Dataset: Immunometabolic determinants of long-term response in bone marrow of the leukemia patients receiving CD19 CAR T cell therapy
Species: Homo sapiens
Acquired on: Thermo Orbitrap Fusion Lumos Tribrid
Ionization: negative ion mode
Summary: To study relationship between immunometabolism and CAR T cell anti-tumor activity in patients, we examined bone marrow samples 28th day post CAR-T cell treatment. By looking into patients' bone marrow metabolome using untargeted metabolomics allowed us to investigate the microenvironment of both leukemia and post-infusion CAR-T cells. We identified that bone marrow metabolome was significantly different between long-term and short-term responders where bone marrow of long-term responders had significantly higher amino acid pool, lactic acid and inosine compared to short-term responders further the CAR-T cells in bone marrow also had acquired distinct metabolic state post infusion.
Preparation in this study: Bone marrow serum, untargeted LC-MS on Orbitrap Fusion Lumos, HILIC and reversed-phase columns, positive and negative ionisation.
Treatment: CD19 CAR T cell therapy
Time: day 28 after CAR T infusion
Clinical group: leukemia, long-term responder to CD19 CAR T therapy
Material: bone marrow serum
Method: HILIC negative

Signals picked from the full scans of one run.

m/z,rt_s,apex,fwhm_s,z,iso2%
227.202,3,1.2e6,4,1,-
146.966,3,1.1e6,4,-,-
157.123,3,2.5e5,3,-,-
161.914,3,2.3e5,4,-,-
199.170,3,2.0e5,6,-,-
143.108,3,1.1e5,4,-,-
171.139,3,1.0e5,3,-,-
129.092,3,7.3e4,4,-,-
365.267,4,7.0e5,5,1,-
269.249,4,6.8e5,4,1,-
337.236,4,6.0e5,4,1,-
263.940,4,5.5e5,47,-,-
379.252,4,4.5e5,4,1,-
241.217,4,3.2e5,4,1,-
351.221,4,3.0e5,4,-,-
311.296,4,2.9e5,8,1,-
201.906,4,2.3e5,46,-,-
143.991,4,2.0e5,47,-,-
76.970,4,1.6e5,48,-,-
417.323,4,1.4e5,10,1,-
297.280,4,1.4e5,11,-,-
221.031,4,1.1e5,44,-,-
213.186,4,1.1e5,8,-,-
287.975,4,9.9e4,45,1,-
197.963,4,8.5e4,31,-,-
372.972,4,6.7e4,44,-,-
253.217,4,1.6e5,50,-,-
178.296,4,8.0e4,6,-,-
282.252,5,1.4e5,53,-,-
113.994,5,1.8e5,4,-,-
292.892,5,9.3e4,23,-,-
264.940,5,7.4e4,23,-,-
325.311,5,6.4e4,27,-,-
263.950,6,3.9e5,45,-,-
256.961,6,2.6e5,23,-,-
232.925,7,3.4e5,42,-,-
144.045,7,2.3e5,49,-,-
179.038,7,5.1e5,48,-,-
136.991,7,1.2e5,47,-,-
182.032,7,1.1e5,47,-,-
143.071,8,1.6e5,49,-,-
116.072,8,9.8e4,52,-,-
120.017,8,7.5e4,47,-,-
248.080,8,7.1e4,47,-,-
196.994,8,2.9e5,46,-,-
393.172,8,1.2e5,47,-,-
187.098,8,1.0e5,47,-,-
314.928,8,9.1e4,22,-,-
299.075,8,8.2e4,47,-,-
156.001,8,6.9e4,47,-,-
217.003,8,6.5e4,32,-,-
113.024,8,6.5e4,48,-,-
283.080,9,5.6e5,48,-,-
254.961,9,1.2e5,40,-,-
327.191,9,9.3e4,47,-,-
155.002,9,1.1e6,48,-,-
119.947,9,2.3e5,45,-,-
265.947,9,1.4e5,44,-,-
92.928,9,1.3e5,41,-,-
94.925,9,1.0e5,18,-,-
369.127,9,9.9e4,43,-,-
248.960,9,9.9e4,20,-,-
328.168,9,9.4e4,45,-,-
131.035,9,9.1e4,19,-,-
311.178,9,7.2e4,45,-,-
178.297,9,7.1e4,8,-,-
95.025,10,2.3e5,49,-,-
154.947,10,1.5e5,42,-,-
116.972,10,1.4e5,46,-,-
217.042,10,1.4e5,47,-,-
383.143,10,8.4e4,42,-,-
212.911,10,8.4e4,47,-,-
98.949,10,6.8e4,47,-,-
351.135,11,1.1e5,45,-,-
121.944,11,8.6e4,45,-,-
122.033,11,8.4e4,48,-,-
173.004,11,8.2e4,26,-,-
172.958,11,4.1e5,47,-,-
142.020,11,1.3e5,48,-,-
160.935,11,1.3e5,45,-,-
166.984,11,7.1e4,25,-,-
124.122,12,5.8e5,309,1,-
103.040,12,2.2e5,50,-,-
113.994,12,1.9e5,26,-,-
194.989,12,1.1e5,48,-,-
171.066,12,8.0e4,47,-,-
287.979,12,7.2e4,13,-,-
161.046,13,1.1e5,47,-,-
156.991,13,1.0e5,48,-,-
151.071,13,7.6e4,50,-,-
157.087,13,1.6e5,52,-,-
287.003,13,9.2e4,48,-,-
157.051,13,6.8e4,46,-,-
129.019,16,6.9e4,48,-,-
341.196,17,1.1e5,48,-,-
90.028,18,1.6e5,45,-,-
255.197,20,1.0e5,47,-,-
183.103,20,6.6e4,44,-,-
292.192,21,1.2e5,48,-,-
257.984,21,7.4e4,44,-,-
102.010,21,3.9e5,3,-,-
93.009,21,3.2e5,2,-,-
199.098,22,7.7e4,47,-,-
155.071,26,7.2e4,52,-,-
215.092,26,8.1e4,47,-,-
243.180,27,1.5e5,47,-,-
277.183,28,2.0e5,48,-,-
185.118,29,1.1e5,52,-,-
169.087,29,8.6e4,47,-,-
158.912,29,1.3e5,51,-,-
313.239,29,8.4e4,47,-,-
185.963,29,7.3e4,47,-,-
171.078,31,1.6e5,52,-,-
236.105,32,1.2e6,47,-,-
221.155,32,1.0e6,48,-,-
309.171,32,6.3e5,48,-,-
220.147,32,3.1e5,48,-,-
375.179,32,2.4e5,47,-,-
186.114,32,1.3e5,48,-,-
290.176,32,1.3e5,48,-,-
206.155,32,1.2e5,47,-,-
284.083,32,1.2e5,47,-,-
114.020,32,1.1e5,48,-,-
214.145,32,9.4e4,47,-,-
288.019,32,6.9e4,40,-,-
323.169,32,6.6e4,38,-,-
326.188,32,7.7e5,48,-,-
305.216,33,1.5e5,47,-,-
178.994,33,1.4e5,52,-,-
382.131,33,6.8e4,45,-,-
327.180,33,2.1e5,48,-,-
291.200,33,1.9e5,50,-,-
119.976,34,1.1e5,48,-,-
178.296,34,6.8e4,8,-,-
297.243,35,3.3e5,48,-,-
269.212,35,3.1e5,52,-,-
235.121,35,3.1e5,49,-,-
271.228,35,1.4e5,47,-,-
239.129,35,1.2e5,47,-,-
378.154,35,1.0e5,47,-,-
94.995,35,8.2e4,47,-,-
185.082,35,7.9e4,47,-,-
115.040,36,2.4e5,52,-,-
288.003,36,1.7e5,51,-,-
104.010,36,1.0e5,43,-,-
241.145,36,6.7e4,47,-,-
229.145,37,1.0e5,47,-,-
105.016,37,6.6e4,45,-,-
118.927,38,2.5e5,48,-,-
122.976,38,1.6e5,47,-,-
237.109,38,1.5e5,46,-,-
228.981,40,9.6e4,48,-,-
132.923,40,6.4e4,47,-,-
113.989,41,3.1e5,49,-,-
135.971,41,7.6e4,47,-,-
285.207,41,6.9e4,47,-,-
329.153,42,1.0e5,44,-,-
277.145,42,6.9e4,47,-,-
398.937,43,7.3e5,3,-,-
498.931,43,7.0e5,2,-,-
228.160,43,2.2e5,48,1,-
171.028,43,9.0e4,43,-,-
159.103,43,6.6e4,46,-,-
431.073,43,1.0e6,3,1,33
242.176,43,9.9e5,48,-,-
340.203,43,4.3e5,48,-,-
194.906,43,2.2e5,23,-,-
227.973,43,1.9e5,53,-,-
213.150,43,1.6e5,52,-,-
288.013,43,1.6e5,47,-,-
222.158,43,1.5e5,52,-,-
299.149,43,1.2e5,47,-,-
313.175,43,1.0e5,47,-,-
269.082,43,7.9e4,47,-,-
74.737,43,6.9e4,2,-,-
425.110,43,6.5e4,18,-,-
236.953,43,6.5e4,44,-,-
379.156,43,6.4e4,45,-,-
246.950,44,6.4e5,3,-,-
163.076,44,5.4e5,48,-,-
253.083,44,4.7e5,3,-,-
138.020,44,1.8e5,49,-,-
113.994,44,1.7e5,12,-,-
367.110,44,1.3e5,2,-,-
165.019,44,1.3e5,47,-,-
356.172,44,1.3e5,47,-,-
250.145,44,1.2e5,47,-,-
116.010,44,8.6e4,36,-,-
158.947,44,8.1e4,43,-,-
241.181,44,7.8e4,47,-,-
88.040,44,6.6e4,48,-,-
112.015,44,4.4e5,48,-,-
289.992,44,3.4e5,52,-,-
103.004,44,2.3e5,49,-,-
477.042,44,1.8e5,3,-,-
260.990,44,1.2e5,5,-,-
295.182,44,8.8e4,47,-,-
173.118,44,7.7e4,46,-,-
257.176,44,7.4e4,47,-,-
118.933,44,7.3e4,47,-,-
445.052,45,1.2e6,3,1,-
365.095,45,1.0e6,4,1,28
269.054,45,1.7e5,2,-,-
342.984,45,1.5e5,2,-,-
160.911,45,1.3e5,48,-,-
131.035,45,1.0e5,28,-,-
411.094,45,7.4e4,47,-,-
223.020,45,6.9e4,45,-,-
211.098,45,6.6e4,47,-,-
267.091,45,6.5e4,12,-,-
154.037,45,6.4e4,26,-,-
308.840,45,1.1e6,3,-,-
280.952,45,5.7e5,2,-,-
239.067,45,3.1e5,3,-,-
224.935,45,2.4e5,3,-,-
365.034,45,2.4e5,2,-,-
257.013,45,2.4e5,5,-,-
222.974,45,1.7e5,3,-,-
243.160,45,1.5e5,47,-,-
222.992,45,1.4e5,4,-,-
273.002,45,1.3e5,2,-,-
158.943,45,1.1e5,30,-,-
407.188,45,8.7e4,47,-,-
223.134,45,7.7e4,47,-,-
183.012,45,7.3e4,47,-,-
474.965,45,7.1e4,47,-,-
193.160,45,6.7e4,47,-,-
245.013,46,9.1e5,3,1,-
489.278,46,7.8e5,3,1,-
211.025,46,4.7e5,2,-,-
208.976,46,2.7e5,3,-,-
291.000,46,2.1e5,3,-,-
288.009,46,2.0e5,47,-,-
283.110,46,1.9e5,3,-,-
231.033,46,1.6e5,3,-,-
310.174,46,1.3e5,47,-,-
299.259,46,1.1e5,48,-,-
210.947,46,9.4e4,2,-,-
319.231,46,8.5e4,45,-,-
201.113,46,8.1e4,47,-,-
275.005,46,7.8e4,4,-,-
114.990,46,7.1e4,48,-,-
259.028,47,9.9e5,3,1,-
406.122,47,8.2e5,3,-,-
217.017,47,7.4e5,3,-,-
116.932,47,1.9e5,11,-,-
158.945,47,1.4e5,47,-,-
234.975,47,1.3e5,6,-,-
117.056,47,1.2e5,46,-,-
179.071,47,1.1e5,4,-,-
160.943,47,9.7e4,48,-,-
248.990,47,8.6e4,5,-,-
149.061,47,8.3e4,4,-,-
131.071,47,7.6e4,44,-,-
298.247,47,7.2e4,47,-,-
436.180,47,6.7e4,2,-,-
410.164,47,1.2e6,3,1,-
218.997,47,1.1e6,4,-,-
437.055,47,1.0e6,2,1,-
307.028,47,7.3e5,4,1,-
135.045,47,7.2e5,3,-,-
242.997,47,4.3e5,4,-,-
285.888,47,1.6e5,47,-,-
275.023,47,1.3e5,4,-,-
447.137,47,1.3e5,2,-,-
174.934,47,9.8e4,47,-,-
95.952,47,9.8e4,4,-,-
323.023,47,8.0e4,4,-,-
225.150,47,6.4e4,45,-,-
123.045,48,6.6e5,4,-,-
368.976,48,6.4e5,2,-,-
406.134,48,3.8e5,2,-,-
278.916,48,3.5e5,3,-,-
149.097,48,3.2e5,2,-,-
239.038,48,2.3e5,2,-,-
125.024,48,1.5e5,3,-,-
243.070,48,1.5e5,2,-,-
243.974,48,1.4e5,2,-,-
249.023,48,1.4e5,2,-,-
408.149,48,1.4e5,2,-,-
259.064,48,1.3e5,6,-,-
251.096,48,7.8e4,47,-,-
381.090,48,1.1e6,3,1,27
483.029,48,1.1e6,2,-,-
151.040,48,5.9e5,4,-,-
337.039,48,5.6e5,2,-,-
221.009,48,3.0e5,3,-,-
108.022,48,1.3e5,5,-,-
206.952,48,1.2e5,2,-,-
159.943,48,1.2e5,51,-,-
119.050,49,1.1e6,2,-,-
243.033,49,9.9e5,2,-,-
133.066,49,7.0e5,2,-,-
349.003,49,5.6e5,4,-,-
396.148,49,4.9e5,3,-,-
350.070,49,4.7e5,2,-,-
351.018,49,4.2e5,2,-,-
216.854,49,2.2e5,8,-,-
295.838,49,2.1e5,3,-,-
160.937,49,1.5e5,40,-,-
105.920,49,1.4e5,2,-,-
89.027,49,1.4e5,12,-,-
135.895,49,1.2e5,23,-,-
122.025,49,8.5e4,48,-,-
258.864,49,7.7e4,11,-,-
240.981,50,9.7e5,2,-,-
253.018,50,9.2e5,2,-,-
166.994,50,8.5e4,48,-,-
353.034,50,5.7e5,2,-,-
335.023,50,4.4e5,2,-,-
212.002,50,3.6e5,2,-,-
279.164,50,2.3e5,4,-,-
286.932,51,8.3e5,5,1,-
392.048,51,7.6e5,2,-,-
206.976,51,4.5e5,4,-,-
189.784,51,3.7e5,2,-,-
184.290,51,3.4e5,2,-,-
180.883,51,3.2e5,5,-,-
171.984,51,3.0e5,2,-,-
111.947,51,2.0e5,2,-,-
92.026,51,1.3e5,3,-,-
153.869,51,8.1e4,5,-,-
93.035,51,1.3e6,3,-,-
507.352,51,1.1e6,2,1,-
134.895,51,8.7e5,17,-,-
168.990,51,7.1e5,2,-,-
230.013,51,6.0e5,2,-,-
420.080,51,5.1e5,3,1,-
178.296,51,4.0e5,4,-,-
186.658,51,3.9e5,3,-,-
81.953,51,3.7e5,3,-,-
136.892,51,3.0e5,8,-,-
382.988,51,2.5e5,3,-,-
191.002,51,2.1e5,2,-,-
177.888,51,1.5e5,5,-,-
181.879,51,1.4e5,5,-,-
412.978,52,2.1e5,4,-,-
269.010,52,6.2e5,6,-,-
353.200,52,1.8e5,2,-,-
521.331,52,1.7e5,3,-,-
392.118,53,6.1e5,2,-,-
297.047,53,5.6e5,5,1,-
74.991,53,2.1e5,3,-,-
93.001,53,2.0e5,3,-,-
315.076,53,1.8e5,3,-,-
162.982,54,4.4e5,2,-,-
267.972,54,2.1e5,2,-,-
426.160,54,1.9e5,2,-,-
246.992,54,1.9e5,5,-,-
286.956,54,1.8e5,2,-,-
158.901,54,1.7e5,2,-,-
337.039,54,1.6e5,2,-,-
146.908,54,1.4e5,3,-,-
263.940,54,1.2e5,2,-,-
237.855,54,1.1e5,2,-,-
196.994,54,9.5e4,2,-,-
243.180,54,9.2e4,2,-,-
178.881,54,2.5e5,2,-,-
265.075,54,1.2e5,2,-,-
285.271,54,1.1e5,2,-,-
116.932,54,1.1e5,2,-,-
305.216,54,1.0e5,3,-,-
89.026,54,9.7e4,2,-,-
206.155,54,9.7e4,2,-,-
429.108,55,1.1e6,2,-,-
447.098,55,1.1e6,2,-,-
353.180,55,1.0e6,3,-,-
91.022,55,9.4e5,5,-,-
233.155,55,7.6e5,3,-,-
481.299,55,5.7e5,3,-,-
290.000,55,5.7e5,3,-,-
349.148,55,5.0e5,3,-,-
119.035,55,4.8e5,7,-,-
103.004,55,3.8e5,3,-,-
364.087,56,1.0e6,3,-,-
91.775,56,9.8e5,3,-,-
355.089,56,9.2e5,5,-,-
416.023,56,9.1e5,2,-,-
91.773,56,7.8e5,4,-,-
201.957,56,3.2e5,42,-,-
377.342,56,8.5e5,3,-,-
352.213,56,3.2e5,5,-,-
96.959,56,1.9e5,3,-,-
207.139,56,1.9e5,55,-,-
379.358,57,1.1e6,4,-,-
251.060,57,1.1e6,2,-,-
393.374,57,1.0e6,3,-,-
431.354,58,1.2e6,2,-,-
395.275,58,1.0e6,3,-,-
419.353,58,1.2e6,3,-,-
535.311,58,7.9e5,3,-,-
391.262,58,6.7e5,2,-,-
293.249,58,6.0e5,3,-,-
635.527,59,1.3e6,2,-,-
393.338,59,9.3e5,3,-,-
226.018,59,6.2e5,5,-,-
92.295,59,5.9e5,3,-,-
70.060,59,5.8e5,2,-,-
92.294,59,4.4e5,3,-,-
353.270,59,1.0e6,5,-,-
